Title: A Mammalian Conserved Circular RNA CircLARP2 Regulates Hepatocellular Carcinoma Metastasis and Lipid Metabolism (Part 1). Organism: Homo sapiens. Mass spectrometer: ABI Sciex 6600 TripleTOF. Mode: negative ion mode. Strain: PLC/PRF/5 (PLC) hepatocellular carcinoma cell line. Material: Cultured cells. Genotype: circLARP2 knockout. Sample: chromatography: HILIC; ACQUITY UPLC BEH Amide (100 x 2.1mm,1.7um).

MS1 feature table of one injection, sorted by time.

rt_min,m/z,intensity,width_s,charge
12.45,948.5904,3.9e5,9,1
12.45,819.0634,1.6e5,9,1
12.45,1612.1903,1.6e5,6,1
12.45,1660.2474,1.6e5,9,1
12.45,1236.7320,1.2e5,8,-
12.45,1238.7382,9.3e4,6,-
12.46,1220.7509,9.2e5,7,1
12.46,954.6065,7.1e5,10,1
12.46,682.6018,6.8e5,9,1
12.46,906.5490,3.0e5,7,1
12.46,802.6439,2.8e5,6,1
12.46,900.5338,2.7e5,8,1
12.46,1142.7392,2.6e5,6,1
12.46,820.5943,2.5e5,7,-
12.46,904.6475,1.9e5,8,1
12.46,876.5885,1.9e5,8,1
12.46,636.5969,1.8e5,8,1
12.46,1288.7348,1.7e5,6,1
12.46,1337.8719,1.3e5,5,1
12.46,764.5844,1.3e5,15,-
12.46,940.5701,1.2e5,7,-
12.46,974.5400,1.1e5,7,-
12.48,960.6728,7.1e5,8,1
12.48,242.9442,3.4e5,24,-
12.48,962.6492,2.4e5,5,1
12.48,1016.5780,2.2e5,8,1
12.48,936.6307,2.2e5,8,1
12.48,856.6514,1.8e5,11,-
12.48,1022.5941,1.8e5,8,1
12.48,902.5962,1.5e5,14,-
12.48,304.9150,1.3e5,14,-
12.50,650.5755,4.9e5,7,1
12.50,945.6473,2.5e5,8,1
12.50,1265.8497,2.3e5,7,1
12.50,1357.8624,2.1e5,6,1
12.50,249.9786,2.0e5,57,-
12.50,781.5967,1.9e5,8,-
12.50,248.9614,1.7e5,9,-
12.50,1204.7987,1.5e5,12,1
12.50,310.9321,1.4e5,11,-
12.50,641.5498,1.2e5,7,-
12.50,656.5860,1.0e5,9,-
12.50,230.9563,9.8e4,26,-
12.50,316.9486,9.2e4,6,-
12.52,529.4647,4.4e5,6,1
12.52,578.5539,2.5e5,6,1
12.52,614.5307,2.4e5,6,1
12.52,919.6313,1.9e5,9,-
12.52,1476.1785,1.8e5,7,1
12.52,203.0603,1.8e5,36,-
12.52,1004.7281,1.7e5,6,-
12.52,852.5764,1.4e5,9,-
12.52,256.9559,1.3e5,30,-
12.53,770.5347,1.0e6,6,1
12.53,838.5215,2.1e5,6,1
12.53,934.6593,2.0e5,7,1
12.53,838.6349,1.7e5,10,1
12.53,832.5075,1.7e5,7,1
12.53,1454.0986,1.2e5,6,1
12.53,760.5140,1.1e5,9,-
12.55,784.5888,1.1e6,9,1
12.55,1502.1958,4.1e5,8,1
12.55,1432.1163,3.4e5,6,1
12.55,826.5624,3.3e5,9,1
12.55,980.6217,2.2e5,7,1
12.55,1570.1832,1.7e5,8,1
12.55,994.4968,1.5e5,7,-
12.55,890.5499,1.4e5,7,-
12.55,309.2810,1.2e5,6,-
12.55,974.6053,1.2e5,10,1
12.55,910.5315,1.0e5,7,1
12.57,912.6335,9.6e5,8,1
12.57,830.6330,8.8e5,10,1
12.57,822.5662,7.6e5,7,1
12.57,794.6557,5.5e5,6,1
12.57,612.5595,4.2e5,6,1
12.57,786.5226,3.4e5,8,1
12.57,932.5247,3.1e5,8,1
12.57,908.6477,2.4e5,6,1
12.57,1395.8780,2.1e5,7,1
12.57,940.6736,1.8e5,6,1
12.57,768.5904,1.3e5,25,-
12.57,566.5538,1.1e5,5,-
12.57,829.6096,9.9e4,9,-
12.59,858.5222,1.0e6,7,1
12.59,784.6264,8.6e5,8,1
12.59,826.6808,7.7e5,6,1
12.59,1480.9325,6.5e5,7,1
12.59,1528.2119,5.5e5,7,1
12.59,926.5083,3.9e5,8,1
12.59,1484.1471,3.5e5,6,1
12.59,822.6049,3.0e5,16,1
12.59,1556.2481,2.9e5,5,1
12.59,842.5437,2.4e5,7,1
12.59,1488.1440,2.2e5,7,1
12.59,1596.1986,2.0e5,6,1
12.59,1524.2278,2.0e5,5,1
12.59,1554.2258,1.4e5,8,1
12.59,785.6607,1.4e5,5,-
12.59,884.5364,1.2e5,7,-
12.59,1506.1293,1.2e5,4,1
12.59,1543.0873,1.1e5,5,-
12.59,673.4836,1.1e5,22,-
12.59,464.3160,1.0e5,7,-
12.60,1480.1147,7.6e5,6,1
12.60,813.5426,2.4e5,9,-
12.60,812.5227,2.3e5,7,-
12.60,1508.1444,1.8e5,6,1
12.60,1548.1039,1.6e5,6,1
12.60,666.5631,1.4e5,5,1
12.62,676.5914,8.1e5,7,1
12.62,728.9198,3.8e5,7,-
12.62,846.5682,2.8e5,5,-
12.62,281.2493,2.2e5,6,-
12.62,1152.7024,2.1e5,5,-
12.62,873.4861,1.1e5,8,-
12.64,1700.2929,1.2e6,5,1
12.64,806.6337,1.1e6,9,1
12.64,814.6437,9.9e5,7,1
12.64,1369.8631,8.2e5,6,1
12.64,846.6767,7.2e5,7,-
12.64,1006.7002,6.0e5,4,1
12.64,768.6381,2.4e5,7,1
12.64,1768.2819,2.3e5,4,1
12.64,1726.3131,1.4e5,5,-
12.64,630.5854,1.1e5,4,-
12.64,808.5902,1.1e5,4,-
12.65,1609.2312,3.8e5,5,1
12.65,1221.8242,3.5e5,6,1
12.65,1657.3263,2.3e5,5,-
12.65,1659.3456,2.0e5,9,-
12.65,1146.6875,1.7e5,4,-
12.65,915.6364,1.4e5,6,-
12.65,746.6093,1.2e5,6,-
12.67,906.6615,1.9e5,8,-
12.69,988.6387,6.1e5,10,-
12.69,1632.3160,1.6e5,5,-
12.70,1738.3456,9.4e5,7,1
12.70,1670.8606,4.9e5,5,1
12.70,1750.8868,2.9e5,4,2
12.70,941.6385,2.8e5,10,-
12.70,799.6063,2.2e5,7,-
12.70,850.6535,2.2e5,22,-
12.70,972.6695,1.7e5,8,-
12.70,1003.6075,1.7e5,7,-
12.70,798.0696,1.4e5,6,-
12.70,221.1550,1.0e5,25,-
12.72,847.6495,9.9e5,12,1
12.72,857.2482,4.9e5,6,1
12.72,1426.1875,4.4e5,11,1
12.72,928.6756,3.4e5,9,-
12.74,987.6366,1.1e6,10,-
12.74,1058.6999,4.0e5,9,1
12.74,856.6489,3.0e5,9,-
12.74,1658.3377,2.6e5,12,-
12.74,613.5059,2.2e5,7,-
12.74,217.8060,2.0e5,10,-
12.74,799.6156,1.9e5,12,-
12.75,1699.3364,5.7e5,8,1
12.75,871.6269,2.0e5,16,-
12.77,1567.2569,7.9e5,8,1
12.77,826.6367,6.6e5,13,1
12.77,1712.3314,5.3e5,10,1
12.77,823.5695,3.8e5,9,-
12.77,1452.2013,3.4e5,11,1
12.77,872.6230,3.0e5,6,1
12.77,1042.7458,1.9e5,11,-
12.77,1594.2745,1.5e5,8,-
12.79,1180.7975,1.1e6,7,1
12.79,1674.3234,8.8e5,6,1
12.79,732.5848,4.8e5,10,1
12.79,831.2261,4.2e5,6,1
12.79,726.6286,3.4e5,8,-
12.79,1517.2386,2.3e5,11,1
12.80,832.1166,4.0e5,9,1
12.80,1686.3194,3.3e5,8,1
12.80,962.6878,1.7e5,7,-
12.81,639.5228,1.0e6,7,1
12.81,800.6201,9.2e5,13,1
12.81,961.6211,5.4e5,9,1
12.81,936.6739,4.7e5,8,1
12.81,1648.3095,4.0e5,4,1
12.81,798.5684,2.6e5,7,-
12.81,742.5432,1.9e5,24,-
12.83,716.5620,8.5e5,10,1
12.83,1154.7816,6.3e5,7,1
12.83,821.6349,6.0e5,9,1
12.83,822.5670,6.0e5,11,-
12.83,945.6431,2.0e5,8,1
12.83,990.5989,1.4e5,6,-
12.83,701.5357,1.2e5,7,-
12.83,906.6626,1.0e5,4,-
12.85,967.6384,7.6e5,7,1
12.85,928.6296,7.5e5,9,1
12.85,844.6095,7.4e5,19,1
12.85,895.6678,1.9e5,10,-
12.85,910.6550,1.9e5,9,-
12.85,817.5971,1.2e5,4,-
12.85,233.1551,1.1e5,58,-
12.87,1207.8092,1.1e6,7,1
